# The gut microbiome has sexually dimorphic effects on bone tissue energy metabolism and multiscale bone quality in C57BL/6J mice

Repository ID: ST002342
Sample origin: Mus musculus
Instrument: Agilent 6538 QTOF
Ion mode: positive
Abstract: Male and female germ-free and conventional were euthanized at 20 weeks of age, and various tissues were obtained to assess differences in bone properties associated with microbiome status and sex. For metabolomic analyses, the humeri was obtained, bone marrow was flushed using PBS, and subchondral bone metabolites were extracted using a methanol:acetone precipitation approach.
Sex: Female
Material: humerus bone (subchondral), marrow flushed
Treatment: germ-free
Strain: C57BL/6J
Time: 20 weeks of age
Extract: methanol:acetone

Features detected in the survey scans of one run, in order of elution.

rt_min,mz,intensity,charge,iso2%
0.42,146.978,2.2e3,-,-
0.42,198.993,1.6e3,-,-
0.44,121.086,5.1e3,-,-
0.44,104.958,2.1e3,-,-
0.44,252.965,1.8e3,-,-
0.44,106.955,1.5e3,-,-
0.44,337.097,1.3e3,-,-
0.46,245.095,2.1e3,-,-
0.46,259.108,1.7e3,-,-
0.46,431.060,1.6e3,-,-
0.46,120.078,1.5e3,-,-
0.46,273.103,1.1e3,-,-
0.46,227.021,1.1e3,-,-
0.48,134.016,5.2e3,-,-
0.48,107.965,3.9e3,-,-
0.48,298.022,2.0e3,-,-
0.48,203.061,1.4e3,-,-
0.51,295.147,3.0e3,-,-
0.51,217.077,2.7e3,-,-
0.51,288.150,2.1e3,-,-
0.51,146.999,1.3e3,-,-
0.51,267.113,1.0e3,-,-
0.53,233.072,2.5e3,-,-
0.53,213.007,2.3e3,-,-
0.53,165.009,1.9e3,-,-
0.53,213.144,1.5e3,-,-
0.53,226.210,1.4e3,-,-
0.53,323.039,1.1e3,-,-
0.53,474.934,1.1e3,-,-
0.55,338.958,1.7e3,-,-
0.55,273.160,1.6e3,-,-
0.55,230.979,1.4e3,-,-
0.55,189.010,1.3e3,-,-
0.57,389.243,1.8e3,-,-
0.60,176.141,4.0e3,-,-
0.60,355.141,2.2e3,-,-
0.60,269.991,1.7e3,-,-
0.60,317.116,1.3e3,-,-
0.60,245.133,1.1e3,-,-
0.62,133.980,1.9e3,-,-
0.62,311.002,9.8e2,-,-
0.64,111.088,3.6e3,-,-
0.64,190.039,2.2e3,-,-
0.64,289.119,1.9e3,-,-
0.64,331.204,1.9e3,-,-
0.64,104.133,1.1e3,-,-
0.67,362.917,3.9e3,-,-
0.67,136.045,2.7e3,-,-
0.67,104.104,2.3e3,-,-
0.67,158.013,1.6e3,-,-
0.67,158.026,1.5e3,-,-
0.67,369.258,1.3e3,-,-
0.69,231.053,2.8e3,-,-
0.69,204.058,2.7e3,-,-
0.69,191.024,1.6e3,-,-
0.69,241.039,1.6e3,-,-
0.69,254.244,1.5e3,-,-
0.69,174.010,1.2e3,-,-
0.69,147.087,1.1e3,-,-
0.71,188.026,3.4e3,-,-
0.71,255.054,3.1e3,-,-
0.71,291.110,2.8e3,-,-
0.71,231.090,1.1e3,-,-
0.73,139.121,3.9e3,-,-
0.73,284.326,1.2e3,-,-
0.73,177.010,9.8e2,-,-
0.76,198.125,2.6e3,-,-
0.76,126.969,2.0e3,-,-
0.76,268.257,1.4e3,-,-
0.76,240.171,1.1e3,-,-
0.76,288.074,1.1e3,-,-
0.78,192.155,3.6e3,-,-
0.87,442.252,5.9e3,-,-
0.91,667.360,4.9e3,-,-
1.78,576.351,4.9e3,-,-
2.14,855.815,6.1e3,-,-
2.28,104.452,6.0e3,-,-
2.30,104.477,5.6e3,-,-
2.37,104.467,6.0e3,-,-
2.46,885.564,5.6e3,-,-
2.50,103.127,6.2e3,-,-
2.50,453.164,5.9e3,-,-
2.50,192.213,5.5e3,-,-
2.53,523.302,6.1e3,-,-
2.57,217.103,5.6e3,-,-
2.62,978.594,5.5e3,-,-
2.62,104.556,4.3e3,-,-
2.66,905.510,6.1e3,-,-
2.69,104.513,4.8e3,-,-
2.71,104.484,5.3e3,-,-
2.78,567.294,5.0e3,-,-
2.80,599.259,5.7e3,-,-
2.82,234.934,5.6e3,-,-
2.82,291.062,5.1e3,-,-
2.87,147.087,5.8e3,-,-
2.91,104.488,5.3e3,-,-
2.91,104.481,5.1e3,-,-
2.98,130.155,5.7e3,-,-
3.00,176.141,5.0e3,-,-
3.03,453.157,5.9e3,-,-
